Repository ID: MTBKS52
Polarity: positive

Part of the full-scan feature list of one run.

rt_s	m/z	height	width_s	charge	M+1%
932	102.511	1.3e1	5	-	-
932	570.617	1.2e1	5	-	-
932	542.544	1.0e1	4	-	-
933	284.911	3.9e1	8	-	-
933	526.546	2.4e1	7	-	-
933	662.664	2.2e1	5	-	-
933	103.958	2.0e1	7	-	-
933	620.619	3.6e1	11	-	-
933	508.491	2.6e1	4	-	-
933	498.492	2.4e1	5	-	-
933	646.620	2.3e1	4	-	-
933	610.626	2.1e1	4	-	-
933	100.957	1.6e1	15	-	-
933	674.667	1.4e1	5	-	-
933	105.952	9.1e0	7	-	-
934	620.612	3.5e1	6	-	-
934	581.578	2.2e1	4	-	-
934	113.517	1.3e1	13	-	-
934	645.603	1.8e1	6	-	-
934	541.568	1.7e1	3	-	-
934	137.973	1.0e1	5	-	-
934	101.962	8.1e0	6	-	-
935	101.508	3.4e1	25	-	-
935	117.962	1.6e1	5	-	-
935	659.620	1.5e1	5	-	-
935	186.982	4.6e1	20	-	-
935	577.544	2.0e1	3	-	-
935	716.696	1.4e1	5	-	-
935	114.018	1.4e1	7	-	-
935	649.616	1.1e1	4	-	-
936	141.983	6.3e1	9	-	-
936	600.411	5.8e1	5	-	-
936	594.579	3.3e1	3	-	-
936	317.211	2.2e1	4	-	-
936	484.403	2.1e1	4	-	-
936	605.592	2.0e1	5	-	-
936	506.464	1.6e1	4	-	-
936	542.572	1.4e1	4	-	-
936	391.292	1.2e1	5	-	-
936	538.533	4.6e1	17	-	-
936	522.507	3.6e1	6	-	-
936	568.579	3.3e1	5	-	-
936	546.498	2.2e1	15	-	-
936	674.654	2.2e1	4	-	-
936	614.562	1.9e1	5	-	-
936	480.458	1.3e1	7	-	-
936	668.608	1.0e1	5	-	-
937	599.414	5.4e1	4	-	-
937	140.993	5.3e1	4	-	-
937	633.415	2.8e1	5	-	-
937	676.679	2.7e1	6	-	-
937	630.593	2.5e1	3	-	-
937	605.578	1.9e1	4	-	-
937	574.535	3.3e1	8	-	-
937	383.249	2.3e1	3	-	-
937	381.244	2.0e1	4	-	-
937	563.535	1.9e1	10	-	-
937	494.459	1.6e1	4	-	-
937	570.591	1.5e1	4	-	-
937	586.534	1.4e1	3	-	-
937	677.639	1.4e1	5	-	-
937	228.193	1.3e1	4	-	-
937	149.019	1.2e1	5	-	-
937	486.504	9.1e0	4	-	-
938	552.550	4.4e1	9	-	-
938	550.536	4.1e1	12	-	-
938	602.564	3.4e1	6	-	-
938	579.568	2.6e1	4	-	-
938	639.648	1.9e1	3	-	-
938	539.535	2.6e1	4	-	-
938	385.350	2.3e1	5	-	-
938	498.509	2.2e1	6	-	-
938	651.657	1.5e1	4	-	-
939	182.966	6.0e1	10	-	-
939	576.551	4.6e1	8	-	-
939	592.578	4.5e1	4	-	-
939	566.563	4.4e1	17	-	-
939	632.612	2.9e1	5	-	-
939	672.642	2.8e1	3	-	-
939	482.461	2.3e1	5	-	-
939	507.462	1.3e1	4	-	-
939	533.476	1.3e1	3	-	-
939	527.553	1.2e1	4	-	-
939	634.622	3.6e1	5	-	-
939	616.575	3.3e1	4	-	-
939	138.980	2.9e1	4	-	-
939	686.648	1.7e1	4	-	-
939	156.996	1.1e1	5	-	-
939	813.179	8.9e0	5	-	-
940	536.512	4.2e1	8	-	-
940	284.911	3.2e1	9	-	-
940	650.667	2.3e1	5	-	-
940	584.497	1.8e1	5	-	-
940	716.670	1.4e1	4	-	-
940	570.483	8.9e0	2	-	-
940	339.353	6.1e1	8	-	-
940	313.275	2.2e1	4	-	-
940	649.635	2.1e1	13	-	-
940	244.891	1.6e1	9	-	-
941	604.582	3.4e1	11	-	-
941	658.629	2.8e1	6	-	-
941	642.585	2.0e1	6	-	-
941	691.667	1.4e1	6	-	-
941	568.439	1.3e1	6	-	-
941	102.506	1.0e1	3	-	-
941	513.528	1.0e1	4	-	-
941	932.621	4.6e1	3	-	-
941	566.432	2.9e1	5	-	-
941	532.400	2.2e1	4	-	-
941	102.126	1.6e1	7	-	-
941	100.961	1.6e1	3	-	-
941	158.967	1.3e1	6	-	-
941	675.675	9.1e0	3	-	-
942	622.624	3.6e1	16	-	-
942	524.523	2.9e1	6	-	-
942	512.517	2.8e1	7	-	-
942	647.626	1.8e1	6	-	-
942	618.601	3.3e1	4	-	-
942	522.506	3.0e1	5	-	-
942	103.956	1.9e1	8	-	-
942	587.520	1.7e1	3	-	-
943	938.598	5.0e1	6	-	-
943	564.549	4.7e1	23	-	-
943	550.530	4.6e1	6	-	-
943	574.535	3.0e1	7	-	-
943	534.512	2.6e1	15	-	-
943	565.532	2.5e1	6	-	-
943	494.482	2.2e1	6	-	-
943	273.168	1.7e1	5	-	-
943	113.518	8.2e0	5	-	-
943	678.688	2.3e1	6	-	-
943	927.232	2.0e1	10	-	-
943	525.517	1.8e1	4	-	-
943	498.498	1.8e1	5	-	-
943	182.192	1.7e1	3	-	-
943	670.657	1.6e1	3	-	-
944	146.982	3.4e1	25	-	-
944	632.599	3.2e1	5	-	-
944	114.014	2.2e1	4	-	-
944	112.088	1.3e1	2	-	-
944	841.530	5.7e1	4	-	-
944	630.591	3.2e1	6	-	-
944	548.524	3.0e1	5	-	-
944	648.654	2.9e1	4	-	-
944	674.652	2.6e1	3	-	-
944	939.596	2.3e1	2	-	-
944	555.554	1.9e1	6	-	-
944	558.508	1.4e1	5	-	-
944	217.112	1.0e1	4	-	-
945	365.271	2.4e1	5	-	-
945	145.959	2.3e1	3	-	-
945	568.451	1.8e1	4	-	-
945	933.649	3.1e1	10	-	-
945	660.649	2.9e1	4	-	-
945	581.583	2.8e1	6	-	-
945	588.540	2.7e1	8	-	-
945	611.624	1.3e1	2	-	-
946	552.548	4.8e1	13	-	-
946	608.608	4.0e1	12	-	-
946	576.550	4.0e1	5	-	-
946	407.332	3.0e1	7	-	-
946	666.673	2.1e1	4	-	-
946	592.583	5.9e1	3	1	50
946	540.547	4.6e1	6	-	-
946	223.994	3.6e1	4	-	-
946	620.620	3.5e1	2	-	-
946	624.633	3.3e1	8	-	-
946	614.536	2.9e1	8	-	-
946	600.548	2.0e1	4	-	-
946	716.692	1.5e1	7	-	-
946	273.164	1.4e1	5	-	-
947	938.598	4.8e1	4	-	-
947	393.213	3.3e1	4	-	-
947	537.525	1.9e1	4	-	-
947	138.972	1.7e1	9	-	-
947	141.991	4.0e1	5	-	-
947	636.640	3.1e1	11	-	-
947	356.193	2.9e1	5	-	-
947	603.562	2.6e1	5	-	-
947	115.968	2.5e1	11	-	-
947	663.654	2.1e1	5	-	-
947	976.585	1.7e1	3	-	-
948	648.642	2.9e1	8	-	-
948	662.650	2.7e1	5	-	-
948	563.535	2.3e1	4	-	-
948	555.575	2.0e1	6	-	-
948	544.476	1.1e1	4	-	-
948	507.476	1.1e1	5	-	-
949	526.534	3.2e1	8	-	-
949	630.588	2.7e1	4	-	-
949	553.559	2.5e1	12	-	-
949	512.518	2.3e1	4	1	43
949	643.595	1.7e1	6	-	-
949	560.522	2.3e1	3	-	-
950	554.562	4.4e1	3	-	-
950	590.567	4.1e1	15	-	-
950	632.610	3.7e1	3	-	-
950	284.917	3.1e1	4	-	-
950	607.580	2.9e1	4	-	-
950	634.626	3.7e1	7	-	-
950	660.640	3.3e1	11	-	-
950	628.578	2.3e1	5	-	-
950	498.498	1.9e1	5	-	-
950	182.189	1.6e1	4	-	-
950	692.680	1.4e1	3	-	-
951	140.999	4.2e1	5	-	-
951	618.585	3.5e1	3	-	-
951	596.610	3.1e1	7	-	-
951	496.486	2.0e1	6	-	-
951	648.630	4.2e1	4	-	-
951	548.522	3.4e1	5	-	-
951	579.561	3.1e1	8	-	-
951	145.958	2.8e1	6	-	-
951	663.662	1.7e1	5	-	-
951	541.554	1.7e1	3	-	-
951	547.506	1.6e1	3	-	-
951	110.018	1.6e1	9	-	-
952	616.577	4.2e1	2	-	-
952	650.649	3.3e1	3	-	-
952	567.558	3.0e1	4	-	-
952	658.628	2.7e1	7	-	-
952	604.571	4.3e1	9	-	-
952	581.580	2.6e1	4	-	-
952	626.653	1.6e1	5	-	-
952	511.505	1.5e1	11	-	-
952	633.406	1.3e1	3	-	-
952	250.183	1.2e1	4	-	-
952	114.018	1.2e1	4	-	-
952	718.715	1.2e1	8	-	-
953	406.336	4.6e1	3	-	-
953	646.632	3.1e1	3	-	-
953	661.642	2.6e1	5	-	-
953	599.406	2.1e1	6	-	-
953	102.072	1.2e1	6	-	-
953	508.490	1.9e1	4	-	-
953	115.966	1.6e1	7	-	-
953	171.148	1.0e1	4	-	-
954	594.591	4.5e1	11	-	-
954	339.177	3.0e1	5	-	-
954	102.131	2.4e1	3	-	-
954	157.086	1.1e1	4	-	-
954	243.891	4.5e1	4	-	-
954	562.527	3.8e1	19	1	58
954	624.633	3.6e1	5	-	-
954	636.644	3.5e1	4	-	-
954	565.558	2.6e1	6	-	-
954	782.558	2.5e1	8	-	-
954	245.884	2.5e1	8	-	-
954	927.250	2.3e1	3	-	-
954	532.497	1.7e1	4	-	-
954	112.087	1.7e1	3	-	-
954	654.584	1.6e1	4	-	-
954	492.448	1.3e1	8	-	-
954	694.622	9.3e0	5	-	-
955	141.978	5.3e1	3	-	-
955	538.533	4.8e1	13	1	40
955	112.517	3.4e1	12	-	-
955	650.659	3.2e1	6	-	-
955	384.347	2.5e1	3	-	-
955	692.717	1.4e1	10	-	-
955	541.555	1.0e1	3	-	-
955	554.558	4.7e1	6	-	-
955	664.671	2.7e1	5	-	-
955	579.571	2.7e1	2	-	-
955	553.542	2.6e1	4	-	-
955	928.227	1.6e1	5	-	-
955	101.505	1.2e1	6	-	-
956	592.579	5.6e1	12	-	-
956	578.556	5.0e1	3	-	-
956	496.482	2.8e1	5	-	-
956	674.654	2.4e1	5	-	-
956	484.467	2.0e1	4	-	-
956	506.480	1.6e1	4	-	-
956	243.885	5.1e1	6	-	-
956	606.596	4.7e1	21	-	-
956	568.578	4.4e1	5	-	-
956	586.535	2.2e1	9	-	-
956	787.472	1.5e1	5	-	-
956	509.490	1.4e1	3	-	-
956	505.267	1.3e1	6	-	-
956	795.513	8.7e0	4	-	-
957	111.521	5.6e1	12	-	-
957	632.599	3.8e1	8	-	-
957	536.514	3.4e1	6	-	-
957	648.649	3.3e1	7	-	-
957	628.593	2.3e1	5	-	-
957	613.513	1.7e1	5	-	-
957	217.103	1.5e1	5	-	-
957	668.625	1.2e1	4	-	-
957	605.568	2.3e1	5	-	-
957	546.493	2.2e1	5	-	-
957	702.673	1.9e1	5	-	-
957	611.627	1.9e1	4	-	-
957	354.381	1.4e1	5	-	-
957	716.211	1.2e1	5	-	-
958	611.471	4.7e1	5	-	-
958	605.597	2.5e1	4	-	-
958	808.571	2.4e1	3	-	-
958	700.644	1.5e1	4	-	-
958	593.580	3.5e1	6	-	-
958	662.661	3.0e1	5	-	-
958	607.599	2.3e1	8	-	-
958	541.565	1.5e1	4	-	-
958	110.020	1.1e1	17	-	-
958	482.406	1.0e1	6	-	-
959	552.551	5.1e1	5	-	-
959	615.407	3.9e1	5	1	53
959	609.619	2.5e1	2	-	-
959	103.957	2.3e1	3	-	-
959	317.220	2.1e1	4	-	-
959	645.620	1.9e1	7	-	-
959	720.719	1.5e1	4	-	-
959	678.689	2.5e1	8	-	-
959	519.450	1.7e1	4	-	-
959	783.577	1.6e1	7	-	-
959	471.277	1.5e1	4	-	-
959	170.097	1.4e1	6	-	-
960	618.424	3.3e1	3	-	-
960	536.524	3.0e1	4	-	-
960	602.569	2.7e1	6	-	-
960	551.541	2.4e1	7	-	-
960	688.670	2.0e1	6	-	-
960	619.439	1.6e1	4	-	-
960	594.594	5.2e1	5	1	61
960	608.611	4.2e1	3	-	-
960	146.983	3.9e1	16	-	-
960	526.522	3.0e1	3	-	-
960	510.493	2.2e1	4	-	-
960	631.603	1.7e1	4	-	-
960	937.600	1.4e1	7	-	-
960	453.795	1.3e1	5	-	-
960	149.023	1.2e1	4	-	-
961	524.517	4.1e1	9	-	-
961	596.607	3.5e1	8	-	-
961	492.265	2.7e1	4	-	-
961	532.483	1.8e1	4	-	-
961	523.513	1.7e1	8	-	-
961	332.298	5.4e1	4	-	-
961	275.277	4.1e1	5	-	-
961	632.614	4.0e1	8	-	-
961	660.637	3.5e1	9	-	-
961	565.549	2.8e1	10	-	-
961	718.694	1.5e1	4	-	-
961	716.193	1.2e1	3	-	-
961	452.419	1.1e1	7	-	-
962	310.733	6.0e1	3	-	-
962	183.141	1.9e1	3	-	-
962	378.302	1.7e1	5	-	-
962	683.634	1.6e1	6	-	-
962	103.960	2.1e1	4	-	-
962	157.082	1.1e1	4	-	-
963	184.989	5.8e1	26	-	-
963	646.621	3.3e1	5	-	-
963	901.543	2.9e1	3	-	-
963	641.582	2.1e1	4	-	-
963	575.548	1.8e1	5	-	-
964	634.618	3.9e1	7	-	-
964	716.697	2.1e1	6	-	-
964	724.670	1.2e1	5	-	-
964	689.673	1.0e1	6	-	-
964	811.494	4.2e1	4	1	52
964	182.186	2.6e1	3	-	-
964	549.515	2.1e1	4	-	-
964	512.515	2.0e1	6	-	-
965	552.558	4.4e1	6	-	-
965	618.595	4.4e1	9	-	-
965	676.656	2.6e1	5	-	-
965	141.962	2.1e1	4	-	-
965	627.561	1.8e1	5	-	-
965	552.545	5.1e1	15	-	-
965	556.578	2.0e1	6	-	-
966	636.643	3.9e1	7	-	-
966	140.998	3.5e1	4	-	-
966	588.543	3.4e1	4	-	-
966	607.591	2.6e1	6	-	-
966	577.553	2.1e1	5	-	-
966	614.561	1.8e1	4	-	-
966	806.549	1.5e1	4	-	-
966	217.112	1.4e1	4	-	-
966	638.656	3.5e1	7	-	-
966	616.565	3.2e1	3	-	-
966	102.128	2.8e1	12	-	-
966	508.488	2.7e1	10	-	-
966	649.637	2.0e1	6	-	-
966	587.535	2.0e1	5	-	-
966	301.155	1.4e1	5	-	-
967	182.961	2.9e1	7	-	-
967	804.543	1.8e1	6	-	-
967	622.625	4.1e1	5	-	-
967	630.590	3.2e1	10	-	-
967	617.438	2.7e1	5	-	-
967	652.664	2.6e1	8	-	-
967	557.473	1.5e1	5	-	-
967	598.500	1.4e1	4	-	-
968	526.543	2.9e1	4	-	-
968	512.527	2.3e1	6	-	-
968	584.598	1.9e1	3	-	-
968	600.398	1.6e1	3	-	-
968	620.608	4.7e1	4	-	-
968	564.545	4.6e1	11	-	-
